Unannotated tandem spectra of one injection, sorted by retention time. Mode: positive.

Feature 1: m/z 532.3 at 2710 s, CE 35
Product m/z  abundance
236.1        11.8
260.5        19.7
261.4        11.7
318.4        13.3
335.5        16.8
353.3        55.6
361.3        17.4
367.3        18.2
389.0        19.0
395.2        18.4
423.4        18.3
464.1        13.7
464.9        43.6
472.3        16.8
473.3        22.1
475.0        19.5
487.6        36.1
488.7        33.7
490.4        55.4
497.0        100.0
505.4        15.5
514.3        59.7

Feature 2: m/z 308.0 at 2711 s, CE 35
Product m/z  abundance
175.0        9.1
180.0        4.1
202.1        29.0
208.1        9.3
209.1        8.9
223.0        2.7
238.0        3.0
244.1        91.0
245.1        12.5
265.9        54.3
280.0        100.0

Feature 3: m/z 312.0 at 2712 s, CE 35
Product m/z  abundance
177.0        5.0
179.0        2.7
182.1        2.4
204.1        21.2
206.0        9.2
209.1        3.2
210.1        5.7
211.1        5.9
227.0        2.2
242.1        2.9
243.9        2.8
246.0        60.1
247.1        10.1
248.1        31.0
249.2        5.3
269.9        61.6
284.0        100.0

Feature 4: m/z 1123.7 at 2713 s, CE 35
Product m/z  abundance
863.5        2.4
994.6        7.3
1037.6       3.7
1065.6       100.0
1066.7       3.7
1095.6       3.4
1105.7       25.0

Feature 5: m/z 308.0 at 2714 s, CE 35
Product m/z  abundance
175.0        8.6
180.1        3.9
202.0        28.0
208.1        8.2
209.1        8.4
223.0        2.5
238.0        3.0
244.1        90.8
245.1        12.9
266.0        57.6
280.0        100.0

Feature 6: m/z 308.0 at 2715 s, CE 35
Product m/z  abundance
175.0        7.4
180.1        3.5
202.0        27.8
208.1        6.7
209.1        8.8
216.2        2.1
223.1        2.1
238.0        3.0
244.0        90.2
245.1        12.8
266.0        55.5
280.0        100.0

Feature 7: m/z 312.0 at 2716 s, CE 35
Product m/z  abundance
177.0        6.1
179.1        3.1
204.0        17.1
206.1        8.2
208.1        2.8
209.1        3.5
210.1        5.6
211.1        5.4
227.0        2.2
242.0        3.4
244.0        2.1
246.0        61.2
247.1        11.9
248.1        26.7
249.0        4.3
269.9        51.6
283.9        100.0

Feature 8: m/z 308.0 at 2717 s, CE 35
Product m/z  abundance
175.1        7.9
180.1        3.7
202.1        28.7
208.1        7.9
209.1        9.0
216.1        2.3
238.0        2.7
244.1        87.9
245.1        11.8
266.0        55.4
280.0        100.0

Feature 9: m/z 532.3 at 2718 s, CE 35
Product m/z  abundance
226.4        3.7
261.2        24.5
317.3        2.9
335.5        6.1
353.3        100.0
360.5        2.9
387.2        5.8
394.8        4.9
395.7        4.6
412.4        14.0
429.0        4.1
430.2        4.1
452.4        5.5
463.6        3.1
464.7        5.9
472.5        3.5
473.5        4.5
476.4        3.0
487.1        3.0
490.4        3.0
497.2        36.2
514.8        31.4

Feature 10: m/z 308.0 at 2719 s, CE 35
Product m/z  abundance
175.0        6.8
180.1        3.2
202.0        30.4
208.1        7.7
209.2        10.2
216.0        3.0
223.0        2.4
238.1        2.8
244.1        86.9
245.1        12.5
266.0        54.4
280.0        100.0

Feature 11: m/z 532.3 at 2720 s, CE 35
Product m/z  abundance
261.2        19.2
349.5        8.7
353.3        100.0
360.5        4.1
371.3        3.2
395.3        4.3
405.0        3.9
423.6        6.4
446.9        4.4
449.3        4.2
451.5        4.3
463.5        3.8
472.3        12.9
473.2        5.5
475.2        4.9
486.1        3.8
487.3        6.3
497.3        23.8
505.4        4.9
513.9        7.1
514.9        13.9
523.6        4.7

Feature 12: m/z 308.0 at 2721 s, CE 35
Product m/z  abundance
175.0        8.9
180.1        3.4
202.0        29.5
208.1        6.8
209.1        9.6
216.1        2.4
238.0        2.8
244.1        89.1
245.1        13.1
266.0        53.1
280.0        100.0

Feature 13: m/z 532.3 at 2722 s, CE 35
Product m/z  abundance
221.6        4.7
261.4        8.7
317.7        3.6
319.1        3.4
335.3        28.0
338.4        5.2
353.1        100.0
354.0        7.8
365.3        7.6
384.2        5.8
390.1        4.5
402.2        5.2
430.3        3.6
464.5        7.3
472.2        4.6
473.0        4.5
474.7        4.2
488.8        5.6
490.4        14.6
497.4        9.3
514.8        43.1
522.7        13.3

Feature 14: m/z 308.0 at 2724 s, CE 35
Product m/z  abundance
175.1        8.7
180.2        3.2
202.0        30.1
208.1        7.0
209.2        9.6
216.0        2.5
223.0        2.8
238.1        3.2
244.1        90.9
245.1        13.1
265.9        53.9
280.0        100.0

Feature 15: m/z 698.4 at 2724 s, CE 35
Product m/z  abundance
294.1        15.2
357.4        24.8
379.2        10.1
420.0        22.1
466.2        17.4
477.4        13.4
493.2        12.8
493.9        18.1
501.2        51.4
536.8        37.6
537.4        23.7
561.3        15.9
584.3        33.9
605.4        9.7
626.4        9.7
629.9        20.0
639.4        43.9
651.9        26.4
663.4        28.3
679.9        21.6
680.9        49.9
681.5        100.0

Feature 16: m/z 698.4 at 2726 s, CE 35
Product m/z  abundance
339.2        24.0
357.3        75.4
389.5        8.9
421.4        7.6
486.2        8.6
488.5        12.7
501.2        38.9
506.2        8.7
518.8        43.5
524.0        10.9
537.4        65.9
599.8        8.0
610.5        12.9
624.6        7.9
639.4        53.0
641.3        9.6
653.4        8.0
654.5        8.2
663.3        27.0
680.6        30.5
681.4        100.0
690.5        8.1

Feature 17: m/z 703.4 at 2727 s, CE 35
Product m/z  abundance
365.1        5.5
421.2        2.9
541.4        100.0
542.3        8.5

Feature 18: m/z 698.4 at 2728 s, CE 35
Product m/z  abundance
357.2        24.9
458.0        10.8
500.3        11.2
501.1        15.8
519.1        18.1
537.5        20.6
554.4        11.2
608.9        12.0
609.9        12.9
611.7        16.1
627.7        19.1
629.9        18.8
630.7        13.2
637.6        19.3
639.4        60.4
661.7        40.6
663.3        22.4
666.8        15.8
677.8        13.7
680.5        16.0
681.4        100.0
682.4        11.5

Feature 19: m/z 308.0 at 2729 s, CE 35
Product m/z  abundance
175.0        8.8
180.0        2.8
202.1        28.6
208.1        8.9
209.1        8.7
216.0        2.6
223.0        2.9
238.1        3.0
244.0        91.7
245.1        13.2
266.0        55.0
280.0        100.0

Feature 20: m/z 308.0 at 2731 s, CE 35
Product m/z  abundance
175.0        9.4
180.1        3.2
202.0        27.7
208.1        7.1
209.1        8.5
216.1        2.3
223.0        2.4
238.0        2.9
244.0        88.7
245.1        12.3
266.0        53.0
280.0        100.0

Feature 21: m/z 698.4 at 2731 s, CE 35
Product m/z  abundance
309.6        5.4
339.4        11.6
357.1        8.1
380.2        6.1
436.9        12.2
454.3        5.1
501.3        8.4
537.4        20.6
578.0        6.6
586.4        11.0
595.8        6.4
600.5        11.8
609.1        7.1
637.3        7.9
639.0        17.3
639.7        21.3
641.9        5.1
652.0        18.4
654.4        9.7
663.3        10.6
681.2        100.0
682.6        7.4

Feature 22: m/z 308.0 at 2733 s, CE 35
Product m/z  abundance
175.1        7.8
180.1        3.7
202.0        27.5
208.1        7.9
209.2        8.6
238.0        2.9
244.1        85.2
245.1        13.8
266.0        54.7
280.0        100.0

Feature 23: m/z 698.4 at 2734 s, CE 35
Product m/z  abundance
357.3        12.8
398.3        13.2
408.6        15.4
446.0        9.4
482.3        11.2
501.4        35.7
515.4        17.3
519.1        11.4
537.5        20.1
562.8        16.2
581.8        13.5
584.3        10.1
586.1        12.4
600.7        14.2
630.2        12.0
631.0        16.9
639.2        48.1
642.3        14.2
643.2        18.6
652.3        18.3
680.4        34.1
681.3        100.0

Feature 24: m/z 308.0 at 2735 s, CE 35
Product m/z  abundance
175.1        8.1
180.0        3.0
202.0        27.9
208.1        7.1
209.1        9.2
216.0        2.7
238.1        2.7
244.0        85.1
245.1        11.3
265.9        53.1
280.0        100.0

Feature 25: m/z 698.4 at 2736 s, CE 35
Product m/z  abundance
357.2        23.3
419.4        19.4
460.3        13.2
474.3        13.3
493.3        12.9
504.1        15.2
518.3        17.7
537.3        58.9
571.8        14.2
581.6        35.7
585.2        12.8
609.6        14.5
610.4        32.0
623.7        21.3
630.6        17.5
637.3        20.2
639.5        45.5
640.8        15.7
654.3        46.4
679.4        19.4
680.3        36.4
681.4        100.0

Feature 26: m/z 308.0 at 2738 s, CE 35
Product m/z  abundance
175.0        8.1
180.1        3.4
202.0        28.0
208.1        7.9
209.1        8.5
216.1        2.5
238.0        2.4
244.0        85.8
245.1        11.5
266.0        52.3
280.0        100.0

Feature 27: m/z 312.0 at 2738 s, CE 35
Product m/z  abundance
177.1        5.2
179.1        2.5
182.2        2.2
204.0        20.6
206.0        9.3
208.1        3.3
209.1        3.3
210.1        5.3
211.1        6.2
227.0        3.0
242.0        3.2
244.0        2.1
246.0        58.8
247.0        10.2
248.0        30.5
249.1        4.1
269.9        56.5
283.4        8.1
284.0        100.0

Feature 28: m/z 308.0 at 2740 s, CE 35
Product m/z  abundance
175.0        8.7
180.1        3.7
202.0        29.2
208.1        6.6
209.1        9.4
216.0        2.7
238.0        2.8
244.0        85.8
245.1        11.9
265.9        55.1
280.0        100.0

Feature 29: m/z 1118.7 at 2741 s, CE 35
Product m/z  abundance
449.0        13.6
523.4        33.0
561.4        31.8
586.8        58.6
784.3        24.0
829.7        74.5
871.8        10.2
893.6        10.1
971.6        24.0
1003.6       65.6
1020.9       32.5
1067.5       100.0
1076.8       15.8
1099.6       18.7

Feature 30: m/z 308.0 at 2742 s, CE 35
Product m/z  abundance
175.0        8.2
180.1        3.5
202.1        27.9
208.1        7.8
209.1        9.7
216.0        2.1
238.0        2.0
244.1        86.5
245.1        12.7
265.9        57.8
280.0        100.0

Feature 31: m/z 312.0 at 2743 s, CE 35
Product m/z  abundance
177.0        6.3
179.1        2.8
182.2        2.3
204.1        19.0
206.0        10.4
208.1        2.4
209.1        3.4
210.1        5.6
211.1        5.2
227.0        3.0
242.0        3.0
244.0        2.2
246.0        59.4
247.1        11.5
248.1        24.7
249.1        3.6
269.9        55.4
284.0        100.0

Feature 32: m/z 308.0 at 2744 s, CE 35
Product m/z  abundance
175.0        8.6
180.2        3.5
202.1        28.9
208.1        7.3
209.2        10.1
216.1        2.3
223.0        2.3
238.1        3.1
244.1        88.9
245.1        13.2
265.9        57.5
280.1        100.0

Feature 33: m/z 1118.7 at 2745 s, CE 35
Product m/z  abundance
519.1        19.7
617.6        38.3
674.4        51.6
735.9        29.8
779.4        100.0
793.4        46.4
866.9        31.0
882.4        63.2
885.1        24.2
893.8        30.5
948.3        38.6
952.8        33.6
960.3        24.0
992.4        37.3
994.3        18.0
1016.5       16.7
1032.7       36.7
1042.7       24.2
1051.1       40.7
1072.9       32.3
1082.5       33.0
1086.6       76.5

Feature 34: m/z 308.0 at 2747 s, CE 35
Product m/z  abundance
175.0        9.3
180.1        3.1
202.0        27.0
208.1        8.4
209.1        9.9
216.1        2.5
223.0        2.3
238.0        3.2
244.1        86.3
245.1        12.2
265.9        55.0
280.0        100.0

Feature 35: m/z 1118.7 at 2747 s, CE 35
Product m/z  abundance
435.3        100.0
627.5        75.1
725.2        55.6
762.7        78.7
832.3        71.1
835.0        26.0
1071.8       40.4
1092.0       54.4
1100.3       95.7

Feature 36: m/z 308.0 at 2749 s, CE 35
Product m/z  abundance
174.9        8.1
180.1        3.4
202.0        27.2
208.1        7.3
209.1        10.0
216.1        2.1
223.0        2.2
237.9        3.2
244.1        89.9
245.2        13.6
266.0        52.1
280.0        100.0

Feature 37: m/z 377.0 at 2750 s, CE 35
Product m/z  abundance
308.0        29.8
309.0        100.0

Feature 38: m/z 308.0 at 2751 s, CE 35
Product m/z  abundance
174.9        8.2
180.1        3.1
202.0        27.7
208.1        7.9
209.2        8.7
216.0        2.2
223.1        2.5
238.0        2.7
244.1        89.0
245.1        12.6
265.9        53.5
280.0        100.0

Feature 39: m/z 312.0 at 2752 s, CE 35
Product m/z  abundance
177.0        6.3
179.0        2.9
204.0        18.1
206.0        9.5
208.1        2.2
209.1        3.2
210.2        5.4
211.2        7.0
227.0        3.0
241.9        2.6
244.0        2.3
246.0        57.9
247.1        10.1
248.1        28.9
249.2        4.2
269.9        58.5
284.0        100.0

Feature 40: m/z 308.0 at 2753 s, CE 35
Product m/z  abundance
175.0        8.4
180.2        3.5
202.1        27.8
208.1        8.1
209.2        9.8
223.1        2.1
238.1        3.1
244.1        88.3
245.1        12.0
266.0        53.5
280.0        100.0

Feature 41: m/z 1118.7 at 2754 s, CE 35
Product m/z  abundance
486.1        66.6
520.7        22.1
593.5        31.0
610.6        23.1
620.5        22.1
648.2        24.6
650.3        35.3
762.3        15.4
835.3        43.9
938.4        41.9
971.5        24.8
1002.4       32.8
1033.2       18.0
1050.7       79.2
1056.4       51.0
1060.4       100.0
1074.5       27.0
1080.0       51.0
1086.8       40.6
1091.4       26.5
1092.1       16.3
1101.6       56.3

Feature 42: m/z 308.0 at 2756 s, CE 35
Product m/z  abundance
175.1        9.0
180.1        3.2
202.0        27.3
208.1        7.4
209.1        9.2
216.1        2.5
223.0        2.1
238.1        3.4
244.1        87.0
245.1        11.8
266.0        50.6
280.0        100.0

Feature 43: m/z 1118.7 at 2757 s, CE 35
Product m/z  abundance
414.3        100.0
551.3        28.2
777.1        45.9
790.6        58.2
830.7        16.6
851.9        84.4
856.8        32.0
974.1        64.3
982.5        82.0
985.5        55.8
1002.6       41.6
1050.7       29.5
1057.4       70.3
1059.1       70.4
1060.5       22.7
1076.7       40.5
1100.1       94.5

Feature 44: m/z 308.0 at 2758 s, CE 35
Product m/z  abundance
175.0        9.3
180.1        3.5
202.1        29.2
208.1        7.1
209.1        8.9
216.1        2.3
223.0        2.3
238.1        3.0
244.0        90.4
245.1        11.7
266.0        57.9
280.0        100.0

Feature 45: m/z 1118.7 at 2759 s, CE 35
Product m/z  abundance
485.2        23.3
715.4        20.2
718.3        13.4
764.0        21.3
793.5        73.8
965.3        31.1
980.4        35.3
982.6        20.3
1015.6       34.2
1033.1       26.2
1050.5       25.9
1051.9       11.8
1057.9       100.0
1060.1       55.7
1068.4       48.4
1074.2       28.1
1086.6       20.9
1091.6       38.8
1101.8       25.6

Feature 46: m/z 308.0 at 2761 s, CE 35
Product m/z  abundance
175.0        9.3
180.2        3.1
202.1        29.8
208.1        8.4
209.1        9.3
216.0        2.9
223.0        2.1
238.0        2.9
244.0        86.4
245.1        12.8
266.0        54.3
280.0        100.0

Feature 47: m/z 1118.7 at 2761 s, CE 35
Product m/z  abundance
363.1        10.3
648.3        27.6
696.5        32.4
743.1        19.6
793.4        20.2
829.4        23.6
832.6        62.5
833.6        8.7
912.5        10.9
959.7        24.9
966.7        78.9
990.5        46.9
1028.3       44.8
1049.8       26.6
1060.4       14.4
1076.3       8.6
1086.6       100.0
1100.3       92.0
1101.2       21.5

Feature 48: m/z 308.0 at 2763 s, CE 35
Product m/z  abundance
175.0        9.4
180.2        3.2
202.0        26.6
208.1        6.9
209.2        10.2
216.1        2.9
223.0        3.0
238.0        3.6
244.1        87.4
245.1        13.2
266.0        53.8
280.0        100.0

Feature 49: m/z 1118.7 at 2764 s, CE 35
Product m/z  abundance
397.4        16.2
626.4        20.1
654.3        15.6
667.2        15.6
703.6        64.5
845.9        35.2
877.4        19.4
914.1        33.6
946.7        43.8
948.2        27.3
962.8        54.1
974.9        42.3
987.0        9.7
996.0        100.0
1025.7       49.7
1060.6       13.5
1084.6       50.3
1094.0       60.8

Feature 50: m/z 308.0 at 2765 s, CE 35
Product m/z  abundance
175.1        8.5
180.1        3.2
202.1        27.7
208.1        7.0
209.1        8.8
216.0        2.2
238.0        3.2
244.0        91.3
245.1        11.4
265.9        54.1
280.0        100.0

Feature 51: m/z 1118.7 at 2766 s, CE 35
Product m/z  abundance
579.3        19.6
599.4        23.7
667.7        27.0
704.7        22.8
736.3        19.3
831.2        28.8
832.5        98.9
839.4        60.9
859.9        20.1
965.2        26.2
982.7        22.8
1013.5       32.5
1050.0       43.1
1050.8       38.0
1056.8       80.5
1060.7       45.1
1072.7       19.4
1074.4       26.2
1076.1       100.0
1077.2       24.5
1090.9       63.9
1100.1       59.6

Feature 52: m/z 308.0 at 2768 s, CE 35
Product m/z  abundance
175.0        9.9
180.1        3.8
202.0        29.0
208.1        8.0
209.2        9.8
216.1        2.5
238.0        3.0
244.0        89.7
245.1        12.6
265.9        58.8
280.0        100.0

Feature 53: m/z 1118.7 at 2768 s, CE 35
Product m/z  abundance
781.3        24.7
810.9        12.2
825.3        9.2
832.5        86.5
839.2        25.8
841.4        22.8
846.7        38.4
895.4        10.4
914.2        31.4
928.1        22.7
948.9        16.9
972.4        12.2
982.5        14.1
1033.5       24.9
1047.1       16.6
1050.7       38.2
1081.8       23.2
1086.5       100.0
1100.3       21.6

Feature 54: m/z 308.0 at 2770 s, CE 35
Product m/z  abundance
175.1        9.0
180.1        3.4
202.1        29.0
208.1        6.5
209.2        9.3
223.0        2.0
237.9        3.2
244.0        85.7
245.2        12.4
265.9        53.1
280.0        100.0

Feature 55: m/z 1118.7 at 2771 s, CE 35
Product m/z  abundance
583.5        33.7
652.2        21.9
832.5        57.7
859.5        49.4
960.9        36.9
962.5        55.5
982.8        38.3
989.5        33.4
990.7        34.8
1003.5       63.5
1005.5       21.9
1008.9       23.7
1041.6       50.8
1049.7       21.9
1055.0       100.0
1100.2       43.1

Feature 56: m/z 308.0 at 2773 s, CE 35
Product m/z  abundance
175.1        8.9
180.1        2.9
202.0        29.0
208.1        6.8
209.1        9.1
216.1        2.7
223.1        2.7
238.0        2.4
244.1        88.5
245.1        12.5
266.0        55.9
280.0        100.0

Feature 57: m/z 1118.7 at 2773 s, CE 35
Product m/z  abundance
523.4        18.9
605.2        64.2
611.5        89.5
693.6        16.1
730.7        35.7
780.4        85.4
787.4        48.5
832.9        100.0
856.6        20.3
924.5        19.5
954.7        35.8
961.1        23.6
982.2        19.5
992.6        59.6
1042.4       58.9
1050.1       17.0
1058.5       35.4
1071.7       50.0
1072.5       20.3
1073.9       29.0
1080.8       33.5
1089.5       21.2

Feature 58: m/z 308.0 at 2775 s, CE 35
Product m/z  abundance
175.0        8.8
180.1        3.3
202.0        27.9
208.1        6.8
209.2        8.8
216.1        2.0
238.1        3.2
244.0        89.0
245.1        12.3
266.0        52.1
280.0        100.0

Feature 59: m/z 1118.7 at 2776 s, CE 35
Product m/z  abundance
682.9        64.4
814.9        23.9
832.4        45.2
909.5        67.9
941.2        10.8
959.7        32.6
962.4        14.3
990.3        14.2
993.3        32.2
1005.6       13.0
1019.3       36.4
1021.5       22.0
1029.4       27.6
1033.2       14.9
1033.9       37.0
1050.1       38.6
1068.7       22.6
1079.1       15.6
1089.2       23.5
1101.0       100.0

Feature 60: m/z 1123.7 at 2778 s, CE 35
Product m/z  abundance
863.4        2.4
994.6        7.3
1037.6       4.3
1065.6       100.0
1066.7       3.2
1095.6       3.3
1105.6       23.6

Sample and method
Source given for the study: Hevea brasiliensis
Acquired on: LTQ-FT (Thermo Fisher Scientific)
Run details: organism: Hevea brasiliensis; isolate: KDRI2022_MSR1_SSP002; tissue: leaf
Title: Hevea brasiliensis leaf metabolite analysis
